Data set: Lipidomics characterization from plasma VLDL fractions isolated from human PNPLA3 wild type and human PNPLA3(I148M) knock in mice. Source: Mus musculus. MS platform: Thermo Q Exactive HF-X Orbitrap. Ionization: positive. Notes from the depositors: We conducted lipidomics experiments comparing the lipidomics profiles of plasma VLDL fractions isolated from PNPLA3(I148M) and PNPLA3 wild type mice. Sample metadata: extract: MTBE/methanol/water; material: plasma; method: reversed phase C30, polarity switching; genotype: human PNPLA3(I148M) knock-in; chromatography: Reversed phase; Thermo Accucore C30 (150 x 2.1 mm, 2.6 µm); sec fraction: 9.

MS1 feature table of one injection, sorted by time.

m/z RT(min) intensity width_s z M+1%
740.5788 20.12 1.8e5 40 - -
875.7565 20.12 1.6e5 30 - -
293.1722 20.12 1.6e5 31 - -
620.5989 20.12 1.5e5 15 - -
535.5028 20.12 1.3e5 9 - -
263.1867 20.13 1.5e5 40 - -
207.1493 20.13 1.5e5 19 - -
224.1588 20.13 1.1e5 13 - -
337.2345 20.15 2.0e5 201 - -
265.0036 20.15 1.6e5 11 - -
288.1302 20.15 1.0e5 3 - -
378.3212 20.16 2.1e5 31 - -
216.1595 20.16 1.6e5 50 - -
354.2852 20.16 1.1e5 8 - -
672.5263 20.16 1.1e5 5 - -
925.7265 20.18 1.4e5 4 - -
818.7235 20.18 1.2e5 9 - -
217.1198 20.18 1.2e5 5 - -
877.7843 20.19 3.2e5 4 - -
209.1649 20.19 1.7e5 56 - -
224.9529 20.19 1.6e5 46 - -
240.1531 20.19 1.4e5 67 - -
882.7399 20.19 1.3e5 3 - -
262.0503 20.19 1.3e5 3 - -
235.1916 20.19 1.3e5 7 - -
922.7753 20.21 1.6e5 11 - -
1071.9399 20.21 1.5e5 24 - -
223.0701 20.21 1.3e5 16 - -
220.1059 20.22 1.2e5 7 - -
351.2141 20.22 9.9e4 4 - -
573.9009 20.23 2.7e5 5 - -
255.1451 20.23 1.7e5 134 - -
364.3056 20.23 1.3e5 11 - -
210.1701 20.23 1.1e5 14 - -
792.7077 20.25 1.6e5 5 - -
285.1922 20.25 1.2e5 10 - -
845.7432 20.26 1.7e5 11 - -
295.2244 20.26 1.1e5 11 - -
325.2600 20.26 1.1e5 7 - -
429.3189 20.28 1.6e5 22 - -
229.1912 20.28 1.2e5 6 - -
365.1925 20.28 1.1e5 5 - -
259.1402 20.29 2.5e5 318 - -
875.7108 20.29 2.2e5 6 - -
313.9964 20.29 1.9e5 289 - -
320.2560 20.29 1.3e5 25 - -
327.2021 20.29 1.3e5 11 - -
272.1857 20.29 1.3e5 21 - -
430.3645 20.29 1.3e5 19 - -
791.6898 20.29 1.2e5 7 - -
201.1235 20.29 1.2e5 12 - -
880.7183 20.31 2.3e5 8 - -
339.2140 20.31 1.7e5 46 - -
638.6282 20.31 1.0e5 13 - -
765.7210 20.32 1.6e5 7 - -
438.2277 20.32 1.3e5 13 - -
420.3321 20.34 1.6e5 39 - -
360.3239 20.34 1.5e5 90 - -
497.4246 20.34 1.4e5 4 - -
353.2297 20.34 1.2e5 11 - -
267.1570 20.35 1.8e5 434 - -
283.0702 20.35 1.5e5 32 - -
261.1963 20.35 1.4e5 13 - -
672.5264 20.35 1.3e5 6 - -
302.2337 20.35 1.2e5 8 - -
368.3159 20.35 1.1e5 7 - -
901.7260 20.37 3.7e5 9 1 91
844.7396 20.37 2.6e5 16 - -
549.5367 20.37 2.1e5 10 - -
266.1476 20.37 1.8e5 8 - -
743.6782 20.37 1.5e5 24 - -
349.2346 20.37 1.3e5 11 - -
278.2690 20.37 1.2e5 14 - -
321.1669 20.37 1.1e5 7 - -
268.1399 20.38 1.9e5 473 - -
230.1752 20.38 1.5e5 34 - -
668.6181 20.38 1.4e5 10 - -
225.2074 20.38 1.4e5 3 - -
259.1518 20.38 1.3e5 11 - -
240.1899 20.38 1.1e5 21 - -
211.1693 20.38 1.1e5 10 - -
243.0195 20.40 1.3e5 10 - -
233.1537 20.40 1.2e5 4 - -
282.1176 20.41 1.7e5 142 - -
281.1598 20.41 1.6e5 10 - -
535.5027 20.41 1.4e5 7 - -
476.3070 20.41 1.4e5 16 - -
659.6050 20.42 2.3e5 253 - -
392.2878 20.42 1.7e5 11 - -
262.0504 20.42 1.5e5 29 - -
725.6883 20.45 1.8e5 18 - -
218.1081 20.45 1.8e5 26 - -
277.0694 20.45 1.6e5 14 - -
304.1213 20.45 1.4e5 13 - -
951.7427 20.47 2.5e5 4 1 73
931.9175 20.47 2.0e5 3 - -
281.2337 20.47 1.5e5 19 - -
430.3645 20.47 1.4e5 9 - -
301.1262 20.47 1.3e5 13 - -
279.1441 20.47 1.2e5 12 - -
875.7109 20.48 2.2e5 6 - -
876.7154 20.48 2.1e5 3 - -
573.9008 20.48 1.9e5 6 - -
286.2377 20.48 1.7e5 97 - -
204.1241 20.48 1.6e5 22 - -
240.1081 20.48 1.3e5 21 - -
951.8860 20.50 2.4e5 5 - -
991.8085 20.50 2.1e5 4 - -
740.5785 20.50 1.7e5 10 - -
257.1724 20.50 1.6e5 11 - -
953.8987 20.50 1.5e5 5 - -
662.6649 20.50 1.4e5 30 - -
223.0700 20.50 1.3e5 17 - -
444.1867 20.50 1.2e5 9 - -
413.3238 20.50 1.2e5 11 - -
323.1827 20.51 2.0e5 44 - -
341.1118 20.51 1.8e5 63 - -
265.1269 20.51 1.6e5 13 - -
483.2722 20.51 1.6e5 56 - -
224.9550 20.51 1.3e5 4 - -
419.3151 20.51 1.2e5 6 - -
325.2598 20.51 1.1e5 10 - -
477.4785 20.53 2.1e5 59 - -
235.1916 20.53 1.5e5 20 - -
393.2979 20.53 1.4e5 8 - -
211.1441 20.53 1.4e5 25 - -
207.1493 20.53 1.3e5 21 - -
329.1568 20.53 1.2e5 7 - -
338.1081 20.54 1.6e5 7 - -
288.1302 20.54 1.4e5 3 - -
633.6306 20.54 1.3e5 10 - -
283.0701 20.54 1.2e5 5 - -
266.1967 20.56 2.5e5 161 - -
245.1363 20.56 1.8e5 70 - -
266.1477 20.56 1.7e5 7 - -
252.1450 20.56 1.5e5 10 - -
859.7612 20.57 2.0e5 12 - -
801.4949 20.57 1.7e5 21 - -
341.1571 20.57 1.6e5 94 - -
279.1578 20.57 1.5e5 17 - -
294.2278 20.57 1.2e5 8 - -
875.7568 20.59 1.7e5 12 - -
313.1985 20.59 1.7e5 25 - -
378.3211 20.60 1.6e5 11 - -
791.6899 20.60 1.4e5 9 - -
787.6880 20.61 1.7e5 11 - -
307.1877 20.61 1.3e5 6 - -
425.3666 20.63 2.3e5 232 - -
381.3406 20.63 1.7e5 62 - -
258.1562 20.63 1.5e5 21 - -
667.6629 20.63 1.3e5 7 - -
706.5940 20.63 1.3e5 8 - -
241.0696 20.63 1.3e5 18 - -
249.1556 20.64 2.5e5 161 - -
311.2559 20.64 2.2e5 187 - -
372.2804 20.64 1.9e5 73 - -
475.3934 20.64 1.5e5 11 - -
407.3348 20.64 1.4e5 23 - -
739.7040 20.64 1.3e5 6 - -
275.1466 20.64 1.3e5 10 - -
307.2492 20.66 1.9e5 175 - -
735.6383 20.66 1.7e5 18 - -
213.1711 20.66 1.5e5 15 - -
743.6778 20.66 1.3e5 17 - -
215.1391 20.66 1.3e5 6 - -
264.1811 20.66 1.2e5 18 - -
638.6275 20.66 1.1e5 5 - -
227.1003 20.67 3.0e5 148 - -
927.7418 20.67 2.5e5 7 1 58
313.1169 20.67 2.3e5 198 - -
221.1760 20.67 2.3e5 225 - -
384.3474 20.67 1.9e5 113 - -
228.1457 20.67 1.8e5 18 - -
210.0852 20.67 1.5e5 33 - -
354.2851 20.67 1.5e5 11 - -
644.4953 20.67 1.4e5 23 - -
224.1587 20.67 1.2e5 5 - -
265.0035 20.67 1.1e5 13 - -
285.1921 20.67 1.1e5 5 - -
272.1549 20.69 2.8e5 256 - -
948.8025 20.69 2.2e5 3 - -
222.1349 20.69 1.5e5 47 - -
216.1595 20.69 1.4e5 25 - -
859.7616 20.69 1.2e5 4 - -
336.2018 20.69 1.2e5 13 - -
282.1920 20.69 1.2e5 15 - -
409.3123 20.70 3.7e5 155 - -
255.2179 20.70 2.1e5 73 - -
279.1816 20.70 2.1e5 244 - -
244.1406 20.70 1.8e5 106 - -
321.2644 20.70 1.7e5 54 - -
278.1602 20.70 1.6e5 46 - -
308.2433 20.72 2.3e5 182 - -
280.1761 20.72 2.1e5 157 - -
409.1985 20.72 1.9e5 98 - -
452.3584 20.72 1.8e5 63 - -
311.1447 20.72 1.7e5 98 - -
243.0194 20.72 1.4e5 19 - -
278.2690 20.72 1.4e5 16 - -
673.6977 20.72 1.2e5 7 - -
